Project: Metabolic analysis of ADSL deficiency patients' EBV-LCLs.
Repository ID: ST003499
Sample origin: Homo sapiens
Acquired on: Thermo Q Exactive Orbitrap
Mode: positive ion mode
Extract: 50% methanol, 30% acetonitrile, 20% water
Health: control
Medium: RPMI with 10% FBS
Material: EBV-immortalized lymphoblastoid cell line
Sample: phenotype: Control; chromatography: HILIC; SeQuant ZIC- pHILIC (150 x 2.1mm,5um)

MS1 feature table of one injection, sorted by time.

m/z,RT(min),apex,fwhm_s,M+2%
210.170,10.84,1.5e5,11,-
156.138,10.84,1.3e5,13,-
200.165,10.84,1.2e5,14,-
225.123,10.84,1.0e5,15,-
227.114,10.87,9.3e5,8,-
272.172,10.87,4.6e5,13,-
253.180,10.87,2.3e5,25,-
333.169,10.87,2.0e5,11,-
212.180,10.87,1.8e5,24,-
111.055,10.87,1.8e5,18,-
137.065,10.87,1.6e5,14,-
260.027,10.87,1.6e5,9,-
202.107,10.87,1.5e5,10,-
139.050,10.87,1.5e5,13,-
272.150,10.87,1.4e5,11,-
271.166,10.87,1.4e5,19,-
125.084,10.87,9.5e4,15,-
117.074,10.87,9.2e4,14,-
237.170,10.87,9.1e4,5,-
107.070,10.87,8.7e4,14,-
235.080,10.89,1.0e6,15,-
236.073,10.89,6.1e5,18,-
275.104,10.89,5.0e5,13,-
426.048,10.89,3.6e5,15,-
98.984,10.89,2.8e5,5,-
170.081,10.89,1.6e5,16,-
304.300,10.89,1.5e5,16,-
424.363,10.89,1.5e5,11,-
100.039,10.89,1.4e5,16,-
149.100,10.89,1.3e5,11,-
496.421,10.89,1.3e5,6,-
180.102,10.89,1.2e5,10,-
206.102,10.89,1.2e5,15,-
223.129,10.89,1.2e5,8,-
168.123,10.89,1.1e5,16,-
380.337,10.89,1.1e5,11,-
231.134,10.89,1.1e5,11,-
191.128,10.89,1.1e5,11,-
170.129,10.89,1.0e5,10,-
399.145,10.89,9.9e4,11,-
182.081,10.89,9.4e4,11,-
355.042,10.89,8.7e4,5,-
445.165,10.91,1.1e6,10,9
214.006,10.91,3.4e5,6,-
158.081,10.91,2.2e5,11,-
449.133,10.91,1.9e5,9,-
171.110,10.91,1.7e5,15,-
215.103,10.91,1.5e5,24,-
147.984,10.91,1.3e5,16,-
193.134,10.91,1.3e5,10,-
198.112,10.91,1.3e5,10,-
134.081,10.91,1.1e5,10,-
199.108,10.91,1.0e5,13,-
468.390,10.91,1.0e5,11,-
206.140,10.91,1.0e5,13,-
109.076,10.91,9.9e4,15,-
249.108,10.91,9.1e4,8,-
261.121,10.93,3.7e5,13,-
405.200,10.93,2.6e5,8,-
146.081,10.93,2.4e5,19,-
195.032,10.93,2.3e5,8,-
204.087,10.93,2.1e5,16,-
332.999,10.93,1.9e5,10,-
193.095,10.93,1.7e5,8,-
142.086,10.93,1.6e5,13,-
212.067,10.93,1.5e5,9,-
339.621,10.93,1.2e5,5,-
232.041,10.93,1.2e5,6,-
144.102,10.93,1.0e5,10,-
208.128,10.93,9.8e4,10,-
174.992,10.93,9.5e4,10,-
231.143,10.93,9.5e4,10,-
253.999,10.93,9.4e4,6,-
432.068,10.93,9.3e4,8,-
87.092,10.93,9.1e4,11,-
174.076,10.93,9.1e4,5,-
111.044,10.93,8.8e4,11,-
610.185,10.93,8.8e4,15,-
520.333,10.93,8.7e4,15,-
215.125,10.93,8.6e4,11,-
185.092,10.93,8.4e4,13,-
128.954,10.95,4.8e5,8,-
146.165,10.95,3.3e5,13,-
100.112,10.95,2.3e5,18,-
347.044,10.95,1.4e5,6,-
225.144,10.95,1.2e5,6,-
114.055,10.95,1.2e5,25,-
160.181,10.95,1.1e5,9,-
151.032,10.95,1.1e5,14,-
369.026,10.95,1.1e5,5,-
175.108,10.95,1.1e5,9,-
218.102,10.95,1.1e5,9,-
222.170,10.95,1.0e5,6,-
110.060,10.95,1.0e5,15,-
105.954,10.95,9.5e4,14,-
430.071,10.95,8.7e4,11,-
167.107,10.95,8.7e4,11,-
200.128,10.95,8.3e4,10,-
273.167,10.95,8.3e4,10,-
216.067,10.97,3.5e5,5,-
199.991,10.97,2.3e5,6,-
202.180,10.97,2.0e5,25,-
205.109,10.97,1.3e5,14,-
244.118,10.97,1.3e5,9,-
141.066,10.97,1.3e5,11,-
298.097,10.97,1.3e5,13,-
156.102,10.97,1.2e5,38,-
142.123,10.97,1.1e5,9,-
131.118,10.97,9.9e4,11,-
186.113,10.97,9.8e4,16,-
180.159,10.97,9.4e4,11,-
190.050,10.97,9.3e4,8,-
169.097,10.97,8.4e4,14,-
74.060,10.97,8.3e4,15,-
129.066,10.99,3.7e5,20,-
212.063,10.99,2.7e5,5,-
355.010,10.99,2.5e5,5,-
219.098,10.99,1.4e5,6,-
157.029,10.99,1.0e5,14,-
333.028,11.01,5.2e5,6,-
116.034,11.01,4.2e5,5,-
148.080,11.01,3.4e5,5,-
198.085,11.01,3.3e5,6,-
320.243,11.01,1.4e5,15,-
186.124,11.01,1.2e5,14,-
158.097,11.01,1.1e5,4,-
159.076,11.03,1.0e6,10,-
531.136,11.03,3.3e5,19,-
157.061,11.03,2.5e5,11,-
144.066,11.03,1.6e5,18,-
139.018,11.05,1.2e6,25,-
270.148,11.05,4.9e5,10,-
116.034,11.05,4.1e5,6,-
175.071,11.05,3.3e5,8,-
74.024,11.05,2.7e5,6,-
361.075,11.07,7.6e5,8,-
473.138,11.07,6.2e5,9,-
162.076,11.07,5.8e5,9,-
340.028,11.07,4.0e5,15,-
160.097,11.07,3.9e5,49,-
339.092,11.07,3.9e5,6,-
399.075,11.07,2.9e5,10,-
71.072,11.07,1.4e5,11,-
184.038,11.10,9.0e5,10,-
377.150,11.10,6.0e5,10,-
184.030,11.10,5.2e5,15,-
491.157,11.10,1.3e5,5,-
297.588,11.12,7.4e5,10,-
361.089,11.12,3.1e5,10,-
638.194,11.12,2.8e5,8,-
245.113,11.14,8.8e5,14,-
263.050,11.14,7.2e5,19,-
428.179,11.14,4.2e5,6,-
184.681,11.14,1.7e5,15,-
80.973,11.14,1.6e5,14,-
140.011,11.16,7.0e5,15,-
166.026,11.16,6.5e5,15,-
606.249,11.16,3.3e5,10,-
183.469,11.16,3.1e5,9,-
91.980,11.16,1.2e5,18,-
572.187,11.18,1.1e6,5,-
86.096,11.18,4.5e5,10,-
308.579,11.18,4.3e5,8,-
388.254,11.18,3.6e5,31,-
242.127,11.18,3.2e5,18,-
264.047,11.20,1.1e6,16,-
184.002,11.20,1.1e6,9,-
222.029,11.20,7.9e5,18,-
184.091,11.20,7.7e5,16,-
403.132,11.20,4.6e5,6,-
119.118,11.20,2.7e5,9,-
71.072,11.20,2.4e5,11,-
247.082,11.20,1.6e5,8,-
449.088,11.22,7.9e5,10,-
411.103,11.22,4.8e5,10,-
433.116,11.22,4.3e5,9,-
400.113,11.22,2.7e5,11,-
495.121,11.24,6.7e5,8,-
207.159,11.24,2.3e5,68,-
88.076,11.26,1.1e6,20,-
268.030,11.26,3.6e5,15,-
86.096,11.26,2.8e5,8,-
212.063,11.26,2.2e5,9,-
130.123,11.26,1.1e5,32,-
228.037,11.28,9.5e5,16,-
656.253,11.28,8.1e5,8,-
325.610,11.28,3.5e5,8,-
112.087,11.28,3.0e5,52,-
438.379,11.28,2.7e5,23,-
360.150,11.28,2.7e5,10,-
191.111,11.28,2.3e5,172,-
461.139,11.31,3.3e5,13,-
184.147,11.31,2.1e5,13,-
496.420,11.31,1.7e5,9,-
382.201,11.31,1.6e5,11,-
129.102,11.33,8.4e5,204,-
212.087,11.33,3.9e5,63,-
365.105,11.33,3.7e5,10,-
559.158,11.33,2.5e5,16,-
339.621,11.33,2.4e5,10,-
